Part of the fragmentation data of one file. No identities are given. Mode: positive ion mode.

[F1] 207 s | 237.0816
55.935 ... 88
57.071 ... 924
61.011 ... 304
62.019 ... 114
72.938 ... 177
79.022 ... 999
87.907 ... 103
90.948 ... 386
98.975 ... 476
105.917 ... 314
108.958 ... 119
116.986 ... 264
118.925 ... 343
123.928 ... 99
124.936 ... 76
133.948 ... 153
135.928 ... 150
136.935 ... 337
149.020 ... 95
151.959 ... 638
153.938 ... 149
158.025 ... 588
158.997 ... 157
165.938 ... 86
176.989 ... 724
177.007 ... 151
183.949 ... 77
195.000 ... 814
195.949 ... 645
198.074 ... 76
213.959 ... 505

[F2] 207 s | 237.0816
55.935 ... 129
57.071 ... 364
61.011 ... 283
62.019 ... 254
72.938 ... 190
79.022 ... 575
87.907 ... 130
90.948 ... 471
92.029 ... 100
98.976 ... 217
105.917 ... 358
108.958 ... 101
117.917 ... 117
118.925 ... 347
123.928 ... 91
124.935 ... 122
133.948 ... 226
135.928 ... 201
136.935 ... 279
149.020 ... 95
151.959 ... 999
153.938 ... 143
158.025 ... 228
165.939 ... 95
176.989 ... 268
183.950 ... 147
195.000 ... 487
195.949 ... 915
213.960 ... 630

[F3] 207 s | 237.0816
55.935 ... 197
61.011 ... 274
62.019 ... 203
71.930 ... 90
72.938 ... 240
79.022 ... 277
87.907 ... 98
90.948 ... 488
92.030 ... 92
105.917 ... 405
108.958 ... 149
117.917 ... 101
118.925 ... 340
123.928 ... 172
124.936 ... 140
133.949 ... 224
135.928 ... 223
136.936 ... 316
151.959 ... 999
153.938 ... 176
165.938 ... 164
183.950 ... 132
195.949 ... 831
213.960 ... 642

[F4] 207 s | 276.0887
175.984 ... 22
176.990 ... 33
180.984 ... 23
200.094 ... 34
217.015 ... 61
218.016 ... 56
219.011 ... 313
219.090 ... 41
220.013 ... 14
221.006 ... 123
222.011 ... 23
237.082 ... 999
238.079 ... 101
239.079 ... 29
245.068 ... 61
268.100 ... 14
276.089 ... 277

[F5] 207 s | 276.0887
57.071 ... 878
79.022 ... 999
85.029 ... 61
90.948 ... 76
92.027 ... 140
97.029 ... 74
98.976 ... 236
105.917 ... 110
116.986 ... 61
133.949 ... 97
135.928 ... 65
149.020 ... 208
151.960 ... 235
153.938 ... 65
158.025 ... 964
158.997 ... 168
174.969 ... 124
176.990 ... 798
177.007 ... 170
195.000 ... 686
195.949 ... 188
197.945 ... 250
198.074 ... 410
207.080 ... 741
213.960 ... 106
215.955 ... 559
216.065 ... 77
237.011 ... 737
237.061 ... 401

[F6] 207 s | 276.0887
57.071 ... 917
61.011 ... 126
79.022 ... 999
90.948 ... 171
92.031 ... 110
98.976 ... 410
105.917 ... 125
116.986 ... 164
118.925 ... 169
133.949 ... 147
149.020 ... 217
151.959 ... 376
158.025 ... 833
158.997 ... 231
176.990 ... 726
177.006 ... 128
195.001 ... 703
195.949 ... 166
197.946 ... 405
198.075 ... 528
207.080 ... 364
213.960 ... 164
215.956 ... 959
237.011 ... 557
237.062 ... 107

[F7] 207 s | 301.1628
55.935 ... 71
61.011 ... 76
62.019 ... 999
71.930 ... 125
72.938 ... 64
89.940 ... 35
90.948 ... 55
105.917 ... 53
118.925 ... 35
151.959 ... 110
161.943 ... 112
179.954 ... 175
180.984 ... 68
196.957 ... 43
223.944 ... 803
241.954 ... 182
301.162 ... 372

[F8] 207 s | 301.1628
55.935 ... 50
61.011 ... 66
62.019 ... 999
71.930 ... 100
72.938 ... 61
92.029 ... 54
105.917 ... 44
134.920 ... 59
151.959 ... 70
161.944 ... 82
179.954 ... 136
180.985 ... 84
196.957 ... 43
223.944 ... 763
241.955 ... 181
301.163 ... 239

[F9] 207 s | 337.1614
337.161 ... 999

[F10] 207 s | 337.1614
57.071 ... 946
92.029 ... 340
158.997 ... 253
177.007 ... 265
219.019 ... 405
240.095 ... 360
298.154 ... 999
335.139 ... 440

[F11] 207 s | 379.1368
379.138 ... 999

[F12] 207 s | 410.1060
301.163 ... 999
302.166 ... 134
335.013 ... 80
402.213 ... 221
403.216 ... 41
408.110 ... 47
410.106 ... 565

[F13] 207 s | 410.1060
185.964 ... 903
191.954 ... 999
204.962 ... 304
209.966 ... 545
245.965 ... 239
293.986 ... 485
311.997 ... 296

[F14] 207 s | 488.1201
175.984 ... 22
176.990 ... 33
180.984 ... 23
200.094 ... 34
217.015 ... 61
218.016 ... 56
219.011 ... 313
219.090 ... 41
221.006 ... 123
222.011 ... 23
237.082 ... 999
238.079 ... 101
239.079 ... 29
245.068 ... 61
276.089 ... 277
277.087 ... 43
279.181 ... 21
294.993 ... 23
296.988 ... 28
298.154 ... 79
301.163 ... 230
302.166 ... 31
313.004 ... 25
335.013 ... 18
337.141 ... 38
342.189 ... 26
363.133 ... 38
376.148 ... 51
402.213 ... 51
410.106 ... 130
411.113 ... 90
441.147 ... 137
442.152 ... 22
479.172 ... 39
486.125 ... 19
488.120 ... 313

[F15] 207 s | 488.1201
150.952 ... 153
167.954 ... 234
168.961 ... 111
180.961 ... 106
185.964 ... 775
191.954 ... 999
204.962 ... 373
209.964 ... 434
217.969 ... 123
245.964 ... 194
293.986 ... 600
311.997 ... 292
410.064 ... 153
410.107 ... 234
488.119 ... 162

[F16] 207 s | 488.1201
150.951 ... 269
167.954 ... 303
185.965 ... 886
191.954 ... 999
204.962 ... 519
209.965 ... 483
245.966 ... 260
293.986 ... 735
311.997 ... 508

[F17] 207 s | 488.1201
185.965 ... 999
191.954 ... 934
204.962 ... 336
209.965 ... 474
293.985 ... 711
311.998 ... 298

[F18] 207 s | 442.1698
302.065 ... 205
303.064 ... 24
310.050 ... 56
310.063 ... 69
318.049 ... 17
341.072 ... 181
342.071 ... 33
349.070 ... 121
350.069 ... 21
409.148 ... 291
410.152 ... 60
425.143 ... 72
426.150 ... 24
426.175 ... 999
427.159 ... 276
427.180 ... 137
428.158 ... 62
428.183 ... 25
431.130 ... 392
432.133 ... 86
433.136 ... 17
442.170 ... 154

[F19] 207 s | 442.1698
92.027 ... 278
425.143 ... 532
442.170 ... 999

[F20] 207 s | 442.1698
442.171 ... 999

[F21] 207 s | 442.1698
442.170 ... 999

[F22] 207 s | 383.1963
174.091 ... 999
383.198 ... 714

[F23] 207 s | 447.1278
447.128 ... 999

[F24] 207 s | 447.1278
92.027 ... 309
249.148 ... 231
447.126 ... 999

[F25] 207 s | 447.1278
92.027 ... 484
447.124 ... 999

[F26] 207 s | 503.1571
61.011 ... 15
63.998 ... 34
79.022 ... 999

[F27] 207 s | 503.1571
61.011 ... 20
63.998 ... 43
79.022 ... 999

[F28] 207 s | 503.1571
61.011 ... 17
63.998 ... 44
79.022 ... 999

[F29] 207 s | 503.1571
63.998 ... 32
79.022 ... 999
92.026 ... 31

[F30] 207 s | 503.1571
63.998 ... 42
79.022 ... 999
92.028 ... 47

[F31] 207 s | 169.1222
169.122 ... 999

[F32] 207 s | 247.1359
247.136 ... 999

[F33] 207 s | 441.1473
175.984 ... 22
176.990 ... 33
180.984 ... 23
200.094 ... 34
217.015 ... 61
218.016 ... 56
219.011 ... 313
219.090 ... 41
221.006 ... 123
222.011 ... 23
237.082 ... 999
238.079 ... 101
239.079 ... 29
245.068 ... 61
268.100 ... 14
276.089 ... 277
277.087 ... 43
279.181 ... 21
294.993 ... 23
296.988 ... 28
298.154 ... 79
301.163 ... 230
302.166 ... 31
313.004 ... 25
335.013 ... 18
337.141 ... 38
342.189 ... 26
363.133 ... 38
376.148 ... 51
379.137 ... 455
380.141 ... 78
402.213 ... 51
410.106 ... 130
411.113 ... 90
412.119 ... 17
441.147 ... 137

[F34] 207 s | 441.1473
98.976 ... 236
219.018 ... 207
237.029 ... 253
335.137 ... 435
363.133 ... 999

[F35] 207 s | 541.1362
169.122 ... 999
170.125 ... 87
214.180 ... 150
221.059 ... 483
222.056 ... 74
255.195 ... 133
262.165 ... 85
263.161 ... 193
283.081 ... 348
284.084 ... 63
329.052 ... 410
335.076 ... 146
398.196 ... 233
399.199 ... 65
480.150 ... 675
481.154 ... 136
541.136 ... 621

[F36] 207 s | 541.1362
163.039 ... 999
325.091 ... 55

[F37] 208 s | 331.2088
92.027 ... 150
331.210 ... 999

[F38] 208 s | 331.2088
98.984 ... 178
331.208 ... 999

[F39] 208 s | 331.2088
92.028 ... 172
331.209 ... 999

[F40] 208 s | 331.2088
331.209 ... 999
